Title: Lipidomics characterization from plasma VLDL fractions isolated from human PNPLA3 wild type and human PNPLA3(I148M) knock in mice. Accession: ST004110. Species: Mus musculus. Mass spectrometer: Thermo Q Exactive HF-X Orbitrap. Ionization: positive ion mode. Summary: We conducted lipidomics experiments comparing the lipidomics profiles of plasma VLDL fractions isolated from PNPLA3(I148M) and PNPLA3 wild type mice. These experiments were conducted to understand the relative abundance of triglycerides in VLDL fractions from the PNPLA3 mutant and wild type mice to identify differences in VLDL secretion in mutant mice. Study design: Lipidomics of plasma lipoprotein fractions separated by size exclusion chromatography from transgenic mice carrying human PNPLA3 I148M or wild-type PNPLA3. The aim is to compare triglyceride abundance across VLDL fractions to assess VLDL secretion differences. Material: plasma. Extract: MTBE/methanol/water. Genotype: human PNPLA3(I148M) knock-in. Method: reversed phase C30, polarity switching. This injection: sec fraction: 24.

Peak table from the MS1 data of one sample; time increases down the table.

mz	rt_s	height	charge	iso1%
242.035	45	6.0e5	-	-
261.066	45	2.9e5	-	-
201.008	45	1.9e5	-	-
256.087	45	1.7e5	-	-
760.581	48	3.6e5	1	39
701.619	48	3.1e5	1	45
298.274	48	1.5e5	-	-
400.322	48	1.3e5	-	-
355.934	56	3.6e5	-	-
296.045	59	2.2e5	-	-
202.180	59	6.1e5	1	12
432.694	59	1.8e5	-	-
430.697	59	1.8e5	-	-
314.779	59	1.7e5	-	-
256.821	59	1.6e5	-	-
372.738	59	1.3e5	-	-
388.254	60	6.7e5	1	14
226.951	60	5.9e5	-	-
432.280	60	4.7e5	1	18
283.175	60	4.4e5	-	-
349.183	60	4.4e5	-	-
355.282	60	4.1e5	1	24
371.277	60	4.0e5	1	17
208.154	60	3.9e5	-	-
313.996	60	3.5e5	-	-
443.334	60	3.5e5	1	32
244.133	60	3.4e5	-	-
399.308	60	2.9e5	-	-
476.307	60	2.6e5	-	-
275.110	60	2.6e5	-	-
341.266	60	2.6e5	-	-
487.361	60	2.5e5	-	-
393.210	60	2.3e5	-	-
415.303	60	2.2e5	-	-
319.136	60	2.1e5	-	-
272.970	60	2.1e5	-	-
429.319	60	2.0e5	-	-
206.894	60	1.9e5	-	-
231.084	60	1.8e5	-	-
241.083	60	1.8e5	-	-
385.292	60	1.7e5	-	-
369.298	60	1.7e5	-	-
457.350	60	1.7e5	-	-
437.236	60	1.5e5	-	-
358.207	60	1.4e5	-	-
490.653	60	1.4e5	-	-
402.233	60	1.3e5	-	-
520.333	60	1.3e5	-	-
245.100	61	2.8e5	-	-
327.202	61	2.3e5	-	-
218.920	61	1.6e5	-	-
244.035	61	1.5e5	-	-
212.149	63	6.0e5	-	-
201.073	63	2.6e5	-	-
457.277	63	1.6e5	-	-
203.008	63	1.4e5	-	-
231.120	64	4.6e5	-	-
213.110	64	4.4e5	-	-
201.110	64	3.6e5	-	-
275.146	64	3.6e5	-	-
296.170	64	2.6e5	-	-
245.136	64	2.5e5	-	-
257.100	64	2.4e5	-	-
259.115	64	1.8e5	-	-
240.145	64	1.6e5	-	-
289.162	64	1.4e5	-	-
255.106	65	4.4e5	-	-
325.249	65	3.7e5	-	-
229.105	65	2.0e5	-	-
259.152	65	1.6e5	-	-
267.120	65	1.4e5	-	-
244.154	65	1.4e5	-	-
241.105	65	1.4e5	-	-
279.120	65	1.3e5	-	-
347.230	66	3.0e5	-	-
284.149	66	2.7e5	-	-
263.125	66	2.0e5	-	-
287.147	66	2.0e5	-	-
281.136	67	2.6e5	-	-
255.120	67	2.5e5	-	-
205.145	67	2.2e5	-	-
251.125	67	1.9e5	-	-
303.118	67	1.9e5	-	-
238.165	67	1.4e5	-	-
230.145	67	3.4e5	-	-
209.101	67	3.0e5	-	-
331.208	67	2.8e5	-	-
301.162	67	2.3e5	-	-
329.193	67	2.2e5	-	-
260.201	67	1.9e5	-	-
253.141	67	1.8e5	-	-
222.147	67	1.8e5	-	-
239.089	67	1.7e5	-	-
250.165	67	1.7e5	-	-
215.079	67	1.6e5	-	-
376.319	67	1.3e5	-	-
243.157	68	2.6e5	-	-
210.170	68	2.0e5	-	-
271.115	68	1.9e5	-	-
285.094	68	1.6e5	-	-
329.157	68	1.5e5	-	-
333.131	68	1.5e5	-	-
283.152	69	2.1e5	-	-
216.159	69	1.7e5	-	-
268.227	69	1.4e5	-	-
351.178	69	1.3e5	-	-
265.141	70	3.3e5	-	-
274.171	70	3.0e5	-	-
249.146	70	2.0e5	-	-
232.154	70	2.0e5	-	-
291.157	70	1.9e5	-	-
242.175	70	1.7e5	-	-
272.185	70	1.6e5	-	-
415.169	70	1.6e5	-	-
235.130	70	1.6e5	-	-
327.178	70	1.5e5	-	-
208.169	70	1.4e5	-	-
296.207	70	1.3e5	-	-
315.178	71	6.5e5	-	-
285.131	71	4.6e5	-	-
575.231	71	4.4e5	1	33
254.136	71	4.3e5	-	-
280.176	71	3.5e5	-	-
230.175	71	3.5e5	-	-
321.166	71	3.2e5	-	-
264.181	71	3.1e5	-	-
259.094	71	3.0e5	-	-
285.167	71	2.6e5	-	-
267.158	71	2.4e5	-	-
309.167	71	2.4e5	-	-
302.196	71	2.3e5	-	-
225.149	71	2.2e5	-	-
305.172	71	2.1e5	-	-
309.131	71	2.0e5	-	-
258.170	71	2.0e5	-	-
283.189	71	1.9e5	-	-
241.143	71	1.7e5	-	-
323.146	71	1.7e5	-	-
246.185	71	1.7e5	-	-
260.186	71	1.7e5	-	-
339.178	71	1.7e5	-	-
206.118	71	1.6e5	-	-
307.151	71	1.6e5	-	-
212.165	71	1.5e5	-	-
308.207	71	1.5e5	-	-
288.180	71	1.4e5	-	-
308.170	71	1.4e5	-	-
268.212	71	1.3e5	-	-
244.191	72	6.1e5	-	-
239.128	72	5.8e5	1	16
340.137	72	4.9e5	-	-
310.222	72	4.3e5	-	-
226.180	72	4.2e5	-	-
269.136	72	3.7e5	-	-
247.154	72	3.4e5	-	-
350.181	72	3.3e5	-	-
293.196	72	3.1e5	-	-
336.201	72	2.9e5	-	-
252.217	72	2.8e5	-	-
281.173	72	2.8e5	-	-
263.162	72	2.6e5	-	-
280.212	72	2.3e5	-	-
234.185	72	2.3e5	-	-
318.191	72	2.3e5	-	-
337.197	72	2.2e5	-	-
313.162	72	1.9e5	-	-
290.196	72	1.9e5	-	-
309.227	72	1.9e5	-	-
325.162	72	1.9e5	-	-
266.196	72	1.9e5	-	-
297.167	72	1.7e5	-	-
284.186	72	1.7e5	-	-
211.169	72	1.6e5	-	-
239.164	72	1.6e5	-	-
287.183	72	1.6e5	-	-
213.148	72	1.6e5	-	-
311.146	72	1.6e5	-	-
384.296	72	1.5e5	-	-
220.170	72	1.5e5	-	-
234.149	72	1.4e5	-	-
314.232	72	1.4e5	-	-
238.201	72	1.4e5	-	-
246.170	72	1.4e5	-	-
326.253	72	1.4e5	-	-
304.212	72	1.4e5	-	-
213.076	72	1.4e5	-	-
214.180	73	3.9e5	-	-
272.222	73	2.6e5	-	-
227.164	73	2.6e5	-	-
257.172	73	2.4e5	-	-
288.217	73	2.2e5	-	-
269.173	73	2.2e5	-	-
286.201	73	2.0e5	-	-
236.163	73	1.9e5	-	-
306.290	73	1.9e5	-	-
279.157	73	1.8e5	-	-
304.175	73	1.7e5	-	-
311.183	73	1.7e5	-	-
318.228	73	1.6e5	-	-
295.188	73	1.6e5	-	-
